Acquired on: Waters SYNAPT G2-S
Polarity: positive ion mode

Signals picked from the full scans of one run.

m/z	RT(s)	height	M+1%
216.032	131	1.5e4	-
136.076	131	1.2e4	-
173.081	131	1.0e4	-
331.226	132	2.5e4	24
536.163	132	2.2e4	48
192.102	132	1.6e4	-
360.361	133	4.9e5	24
710.203	133	2.3e5	38
693.177	133	5.6e4	39
610.181	133	4.8e4	57
684.200	133	4.7e4	62
514.532	133	3.6e4	-
150.037	133	2.3e4	-
430.386	133	1.4e4	28
537.485	133	1.2e4	-
428.371	133	1.1e4	-
332.330	134	1.3e6	22
144.102	134	2.5e5	7
256.117	134	2.1e5	11
304.299	134	2.0e5	20
368.423	134	3.0e4	27
758.218	134	2.6e4	67
550.626	134	2.1e4	38
486.501	134	2.0e4	39
240.268	134	1.9e4	17
202.118	134	1.6e4	13
833.237	134	1.3e4	71
551.500	134	1.3e4	40
402.356	134	1.3e4	-
523.469	134	1.3e4	38
381.314	134	1.1e4	29
376.268	134	1.1e4	-
399.324	134	1.0e4	35
549.485	134	9.9e3	38
182.057	135	1.2e4	-
108.081	136	3.1e4	-
283.162	136	3.0e4	14
779.261	137	1.3e4	-
257.147	138	1.1e5	10
347.325	138	1.3e4	37
118.086	139	1.4e5	5
140.068	139	6.2e4	5
230.138	139	5.2e4	12
277.115	139	4.6e4	13
156.042	139	3.5e4	10
304.211	139	2.8e4	17
288.180	139	2.2e4	18
153.102	139	1.4e4	-
832.236	140	2.3e4	-
138.055	141	1.1e6	7
276.180	141	2.3e5	13
218.138	141	2.3e5	10
268.154	141	1.5e5	14
296.148	141	1.3e5	14
160.037	141	6.9e4	7
731.132	141	6.2e4	40
302.195	141	6.2e4	16
715.158	141	5.7e4	38
274.164	141	3.0e4	16
176.011	141	2.7e4	7
180.088	141	2.6e4	11
194.117	141	2.1e4	-
260.149	141	1.9e4	18
116.047	141	1.8e4	-
297.084	141	1.7e4	14
852.205	141	1.7e4	56
152.107	141	1.3e4	-
205.068	141	1.2e4	-
348.237	141	1.2e4	-
462.231	141	1.1e4	29
311.036	141	1.0e4	-
247.092	142	1.6e5	9
347.094	142	1.3e4	-
363.068	142	1.2e4	-
240.109	142	9.8e3	-
201.160	146	1.0e5	-
142.087	146	2.3e4	-
138.055	148	1.7e6	7
302.196	148	1.1e5	14
751.230	148	8.6e4	68
137.071	149	2.6e6	8
230.186	149	3.1e5	-
160.097	149	8.7e4	8
254.161	149	5.1e4	13
391.101	149	4.9e4	14
274.118	149	3.9e4	16
348.237	149	3.7e4	19
133.076	149	1.8e4	9
390.104	149	1.0e4	-
260.149	150	6.1e4	13
391.208	150	2.1e4	-
274.164	150	1.5e4	13
116.107	150	1.4e4	-
210.135	150	1.2e4	-
152.071	150	1.0e4	-
229.155	151	2.7e6	11
241.154	151	1.2e5	13
407.075	151	8.1e4	14
297.084	151	4.4e4	-
286.128	151	3.2e4	13
208.060	151	1.8e4	11
406.078	151	1.8e4	-
162.055	151	1.6e4	12
262.164	151	1.4e4	14
253.094	151	1.3e4	-
246.133	151	1.1e4	-
344.206	151	1.0e4	17
204.123	152	1.1e6	9
176.011	152	1.2e5	7
160.037	152	1.1e5	7
145.050	152	3.4e4	-
203.175	152	3.4e4	-
116.047	152	3.1e4	-
132.021	152	2.8e4	-
429.057	152	2.6e4	14
715.159	152	2.3e4	38
319.126	152	2.1e4	-
457.300	152	2.0e4	-
144.102	152	1.8e4	-
251.136	153	4.9e5	10
479.282	153	2.5e5	-
203.053	153	2.5e5	6
383.115	153	9.3e4	11
388.183	153	8.3e4	19
182.079	153	4.9e4	9
445.030	153	4.2e4	16
454.251	153	3.0e4	-
404.157	153	2.3e4	-
263.136	153	1.7e4	-
267.110	154	1.3e6	11
399.089	154	3.3e5	12
495.256	154	1.0e5	-
470.224	154	2.0e4	23
226.105	154	1.6e4	-
167.032	154	1.5e4	-
426.199	154	1.2e4	-
279.110	155	7.4e4	12
619.189	155	1.0e4	30
444.992	155	1.0e4	-
136.941	156	1.8e4	-
176.875	156	1.2e4	-
182.058	157	2.0e4	10
460.990	158	1.2e4	23
198.053	159	1.8e5	7
183.005	159	2.1e4	-
266.042	160	1.1e4	10
242.079	161	1.2e5	9
445.193	161	9.9e4	18
226.105	161	8.9e4	9
167.032	161	5.0e4	7
429.219	161	4.6e4	19
145.050	161	3.9e4	7
182.079	161	3.5e4	7
648.308	161	2.7e4	33
632.333	161	1.9e4	35
208.060	161	1.4e4	11
286.128	161	1.0e4	-
162.055	161	1.0e4	-
503.151	161	1.0e4	17
519.125	161	1.0e4	23
204.123	162	1.2e6	8
240.063	162	2.5e4	10
327.154	162	2.1e4	-
160.097	162	1.6e4	-
380.997	162	1.2e4	-
144.102	162	1.2e4	7
177.102	162	1.0e4	-
399.089	165	3.0e5	12
248.149	165	1.5e5	11
229.154	165	4.3e4	12
363.068	165	2.0e4	-
241.154	165	1.1e4	15
286.104	166	6.1e4	11
227.031	166	2.9e4	8
366.175	166	1.6e4	18
268.154	167	2.5e4	15
344.065	167	1.7e4	-
251.136	168	2.0e5	10
328.091	168	3.2e4	-
203.053	169	1.4e6	6
270.131	169	4.1e5	10
211.058	169	3.9e5	7
715.159	169	6.3e4	38
263.073	169	2.8e4	12
454.164	169	2.1e4	-
293.084	169	1.4e4	-
166.084	169	9.8e3	-
383.115	170	2.7e5	12
263.136	170	4.9e4	14
226.116	170	1.7e4	-
429.045	170	1.4e4	19
169.986	170	1.4e4	-
399.089	171	1.3e5	-
159.149	171	9.1e4	9
100.076	171	2.0e4	-
401.089	171	1.1e4	-
363.068	172	1.1e5	12
347.094	172	1.6e4	13
267.110	173	3.5e5	10
279.110	173	6.2e4	12
363.008	173	2.1e4	13
731.133	174	2.2e5	39
283.116	174	3.8e4	11
293.062	174	2.5e4	11
378.982	174	2.2e4	-
218.081	174	1.2e4	-
245.160	175	5.8e4	11
433.235	175	2.2e4	20
204.123	176	2.4e4	11
372.237	176	1.6e4	20
215.139	176	1.3e4	10
241.154	177	2.5e5	12
417.196	177	5.9e4	20
751.230	177	2.4e4	46
245.150	177	1.8e4	14
455.152	177	1.0e4	22
351.068	178	7.3e4	11
294.059	178	6.6e4	11
247.092	178	4.2e4	10
278.085	178	9.9e3	-
203.139	180	1.6e5	9
100.076	180	1.2e4	-
256.104	180	1.0e4	-
458.200	181	1.5e4	23
269.124	181	1.2e4	-
335.094	182	4.0e4	11
433.051	182	3.1e4	-
417.078	182	1.5e4	-
435.048	182	1.3e4	-
286.033	182	1.3e4	-
399.090	182	1.1e4	-
162.113	183	1.9e6	6
395.096	183	2.5e5	14
103.039	183	3.0e4	-
390.257	183	1.6e4	20
323.217	183	1.6e4	-
170.092	184	1.1e5	-
124.087	184	5.2e4	7
169.036	184	4.8e4	-
344.205	185	7.4e4	16
346.221	185	5.5e4	16
144.102	185	2.7e4	8
367.148	186	6.3e4	18
457.300	186	4.3e4	25
405.104	186	1.2e4	-
273.107	186	1.0e4	11
229.154	187	3.8e6	11
143.034	187	2.1e4	-
142.086	187	1.6e4	8
129.066	187	1.5e4	-
357.020	187	1.0e4	-
479.282	188	1.1e5	23
267.110	188	7.9e4	11
495.255	188	3.7e4	23
251.136	188	1.5e4	14
341.171	188	1.2e4	14
231.169	189	3.6e4	12
340.174	189	1.1e4	-
332.205	190	9.0e4	16
422.104	190	7.1e4	15
217.129	190	3.2e4	11
330.058	190	1.2e4	11
259.092	190	1.1e4	-
146.118	192	1.6e5	7
170.092	193	1.3e5	7
180.102	193	2.6e4	9
160.133	194	9.2e5	7
330.190	194	7.5e4	15
101.060	194	2.3e4	-
156.077	195	5.1e4	8
110.071	195	2.9e4	-
168.066	195	1.1e4	-
346.123	195	1.1e4	21
318.190	196	9.4e5	15
217.154	196	3.1e5	10
316.174	196	2.3e5	14
274.091	196	2.9e4	12
348.068	196	1.9e4	12
302.074	196	1.4e4	13
332.094	196	1.3e4	19
292.101	196	1.2e4	15
264.118	197	1.9e5	11
300.107	197	8.7e4	13
258.109	197	3.2e4	12
379.188	197	2.2e4	17
285.155	197	2.1e4	-
302.206	197	2.0e4	17
323.144	197	1.1e4	-
182.081	198	1.7e5	9
362.216	198	7.2e4	18
360.200	198	6.1e4	16
262.128	198	4.9e4	-
296.065	198	4.8e4	10
357.212	198	3.5e4	19
314.159	198	3.2e4	15
369.212	198	2.8e4	20
324.164	198	2.0e4	-
304.174	199	2.4e5	15
731.131	199	7.0e4	-
266.159	199	4.9e4	14
682.283	199	4.8e4	32
267.084	199	2.8e4	15
638.293	199	2.3e4	32
339.094	199	1.9e4	17
447.214	199	1.3e4	24
177.054	199	1.0e4	-
341.099	199	1.0e4	27
381.078	200	4.1e5	11
365.104	200	1.2e5	12
211.057	200	1.3e4	-
434.143	200	1.2e4	26
390.138	201	1.8e4	19
516.205	201	1.5e4	-
366.201	201	1.1e4	-
290.159	202	1.1e6	13
302.159	202	1.3e5	13
288.143	202	5.7e4	17
332.169	202	4.7e4	17
248.112	203	6.3e4	10
411.067	203	2.8e4	19
261.108	203	1.8e4	10
276.143	206	1.6e6	12
334.184	206	5.5e5	14
262.128	206	3.5e5	10
654.251	206	2.6e4	38
387.138	206	1.4e4	-
320.132	206	1.2e4	-
321.201	208	3.5e4	15
380.093	208	3.1e4	10
732.135	208	2.6e4	38
568.160	208	2.1e4	21
342.138	208	1.0e4	17
306.153	209	4.4e5	13
229.118	209	1.2e5	11
365.172	209	3.0e4	16
384.113	209	3.0e4	18
176.066	209	1.3e4	-
298.051	210	1.5e4	16
365.201	210	1.2e4	20
351.157	211	1.8e6	15
261.143	211	4.2e4	12
510.118	211	1.3e4	19
395.182	212	3.8e4	18
455.113	212	3.5e4	16
232.139	212	1.7e4	-
302.133	213	2.7e5	12
170.092	213	5.8e4	7
241.030	213	3.9e4	-
713.197	213	2.8e4	27
278.122	213	2.7e4	13
374.094	213	2.2e4	-
697.222	213	1.6e4	26
724.717	213	1.5e4	77
363.114	213	1.0e4	-
584.155	214	1.3e5	21
568.181	214	1.6e4	20
279.154	214	1.4e4	-
295.164	214	1.1e4	-
672.170	215	3.1e5	22
656.196	215	1.3e5	23
274.091	215	1.3e5	11
292.101	215	5.0e4	14
239.138	215	3.1e4	-
338.143	215	2.1e4	16
256.081	215	1.0e4	-
366.137	216	2.6e4	21
528.188	216	1.8e4	22
546.199	216	1.7e4	-
364.061	216	1.6e4	-
243.097	216	1.5e4	-
657.231	216	1.4e4	27
258.109	216	1.4e4	-
395.056	216	1.4e4	13
359.154	216	9.7e3	-
337.141	216	9.7e3	-
710.202	217	4.6e4	39
250.037	217	3.8e4	9
354.137	217	3.8e4	16
186.021	217	2.6e4	-
346.124	217	2.4e4	18
374.127	217	1.9e4	-
315.074	217	1.4e4	-
204.032	217	1.1e4	-
262.103	217	1.0e4	-
320.132	218	2.3e4	18
172.108	219	1.4e5	8
133.097	219	3.3e4	-
115.086	219	1.0e4	-
203.150	220	2.3e6	9
158.129	220	5.6e4	8
116.071	220	3.3e4	6
399.142	220	2.4e4	22
238.037	222	4.6e4	-
247.139	222	3.4e4	-
250.037	222	2.0e4	-
225.123	222	1.9e4	14
341.045	222	1.7e4	-
293.098	222	1.5e4	-
186.022	222	1.5e4	-
239.138	222	1.4e4	-
